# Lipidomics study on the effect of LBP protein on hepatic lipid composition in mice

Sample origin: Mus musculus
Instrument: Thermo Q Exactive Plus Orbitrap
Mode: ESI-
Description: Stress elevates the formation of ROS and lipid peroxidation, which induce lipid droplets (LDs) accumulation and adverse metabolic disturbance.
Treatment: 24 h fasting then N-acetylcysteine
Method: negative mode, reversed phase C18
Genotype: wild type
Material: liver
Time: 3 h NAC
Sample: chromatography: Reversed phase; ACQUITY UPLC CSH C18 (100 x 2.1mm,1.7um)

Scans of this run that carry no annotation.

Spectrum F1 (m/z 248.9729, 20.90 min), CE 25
m/z 112.9846 = 18 / 248.9728 = 100

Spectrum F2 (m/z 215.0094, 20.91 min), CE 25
m/z 214.9603 = 1 / 214.9700 = 1 / 215.0092 = 100 / 215.0478 = 1 / 215.0583 = 1 / 215.1273 = 1

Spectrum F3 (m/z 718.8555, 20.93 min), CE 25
m/z 78.9353 = 21 / 110.9412 = 20 / 174.9550 = 51 / 226.9648 = 30 / 242.9442 = 100 / 301.2084 = 45 / 310.9317 = 33 / 378.9174 = 38

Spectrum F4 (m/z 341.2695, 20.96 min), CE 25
m/z 75.0074 = 100 / 96.0687 = 15 / 161.1316 = 15 / 195.0003 = 14 / 230.7787 = 17 / 230.8019 = 15 / 283.2644 = 38 / 297.2433 = 54 / 313.2379 = 19

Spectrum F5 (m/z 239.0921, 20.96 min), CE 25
m/z 75.9893 = 29 / 79.0208 = 28 / 102.9555 = 72 / 195.1012 = 28 / 195.1387 = 85 / 206.9420 = 39 / 239.0933 = 100

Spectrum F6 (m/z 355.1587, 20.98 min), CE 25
m/z 80.3650 = 23 / 82.6288 = 21 / 86.7470 = 21 / 116.9273 = 46 / 125.3560 = 27 / 187.3047 = 25 / 230.5301 = 34 / 301.2360 = 27 / 355.1591 = 100

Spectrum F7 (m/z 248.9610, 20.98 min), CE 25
m/z 112.9846 = 100

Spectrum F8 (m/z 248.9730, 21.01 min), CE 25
m/z 112.9846 = 14 / 154.9731 = 1 / 248.9729 = 100

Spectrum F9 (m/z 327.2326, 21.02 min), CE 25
m/z 75.0074 = 100 / 283.2421 = 95 / 310.3149 = 43

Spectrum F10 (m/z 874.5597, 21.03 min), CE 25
m/z 110.9210 = 35 / 112.9850 = 48 / 216.1967 = 36 / 323.6678 = 35 / 327.2344 = 62 / 503.9337 = 42 / 814.5307 = 100

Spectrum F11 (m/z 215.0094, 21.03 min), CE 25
m/z 214.9596 = 1 / 215.0090 = 100 / 215.0479 = 1 / 215.0572 = 1 / 215.1273 = 1

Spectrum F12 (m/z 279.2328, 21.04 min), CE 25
m/z 110.9362 = 4 / 279.2323 = 100

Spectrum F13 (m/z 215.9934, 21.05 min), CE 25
m/z 144.0075 = 2 / 215.9930 = 100

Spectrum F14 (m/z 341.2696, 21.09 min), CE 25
m/z 75.0075 = 100 / 85.0720 = 16 / 123.9429 = 18 / 134.1584 = 15 / 168.0490 = 18 / 195.0797 = 15 / 227.2343 = 19 / 227.2546 = 31 / 283.2670 = 18 / 297.2437 = 49 / 301.2153 = 25 / 341.2715 = 22

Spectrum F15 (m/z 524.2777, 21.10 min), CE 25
m/z 110.9327 = 94 / 283.2446 = 95 / 432.1707 = 92 / 444.9787 = 100 / 524.2783 = 88

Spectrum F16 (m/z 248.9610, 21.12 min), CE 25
m/z 112.9846 = 100 / 154.9732 = 7

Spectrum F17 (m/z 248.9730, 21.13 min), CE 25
m/z 112.9845 = 11 / 154.9728 = 1 / 248.9728 = 100

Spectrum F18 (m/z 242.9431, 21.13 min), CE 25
m/z 117.8677 = 3 / 123.8611 = 3 / 131.0881 = 4 / 146.9603 = 27 / 174.9554 = 100 / 178.1558 = 3 / 225.1493 = 7

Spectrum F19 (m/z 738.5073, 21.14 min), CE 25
m/z 110.9239 = 30 / 128.8557 = 21 / 168.0317 = 31 / 255.2356 = 39 / 303.2335 = 100 / 398.7800 = 25 / 463.9026 = 25 / 635.0682 = 24 / 738.5168 = 56

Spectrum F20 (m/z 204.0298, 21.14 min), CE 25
m/z 161.8927 = 30 / 204.0303 = 100

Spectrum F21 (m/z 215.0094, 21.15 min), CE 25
m/z 215.0093 = 100 / 215.0585 = 1 / 215.1274 = 1

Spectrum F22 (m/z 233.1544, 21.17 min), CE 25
m/z 76.9640 = 2 / 97.0647 = 3 / 99.9249 = 2 / 100.9248 = 3 / 116.9201 = 3 / 131.8654 = 2 / 159.0654 = 6 / 176.9416 = 3 / 188.9420 = 9 / 199.1040 = 2 / 228.2356 = 4 / 233.1543 = 100

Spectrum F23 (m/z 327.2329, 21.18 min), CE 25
m/z 75.0074 = 74 / 146.9374 = 45 / 229.7365 = 57 / 229.8147 = 32 / 283.2417 = 100

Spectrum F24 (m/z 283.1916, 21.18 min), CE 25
m/z 194.0099 = 11 / 195.9123 = 12 / 221.1892 = 11 / 239.2009 = 14 / 265.1803 = 18 / 283.1933 = 100

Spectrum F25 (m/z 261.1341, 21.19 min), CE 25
m/z 125.0964 = 28 / 142.8817 = 16 / 187.0964 = 100 / 207.8668 = 14 / 261.1358 = 54

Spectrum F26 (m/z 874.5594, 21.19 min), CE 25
m/z 147.9334 = 60 / 279.2332 = 100 / 301.2386 = 87 / 327.2316 = 69 / 330.0289 = 58 / 510.7120 = 64

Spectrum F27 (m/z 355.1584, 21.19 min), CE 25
m/z 77.9778 = 18 / 116.9273 = 26 / 309.0912 = 19 / 355.1585 = 100

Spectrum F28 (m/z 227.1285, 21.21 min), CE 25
m/z 115.9195 = 11 / 130.9825 = 39 / 158.9777 = 100 / 165.1271 = 7 / 183.1384 = 23 / 209.1181 = 6 / 227.1282 = 28

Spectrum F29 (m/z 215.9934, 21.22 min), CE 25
m/z 144.0080 = 2 / 215.9932 = 100

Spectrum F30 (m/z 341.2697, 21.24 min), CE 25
m/z 75.0078 = 100 / 151.8556 = 18 / 283.2620 = 26 / 297.2428 = 53 / 301.2274 = 65
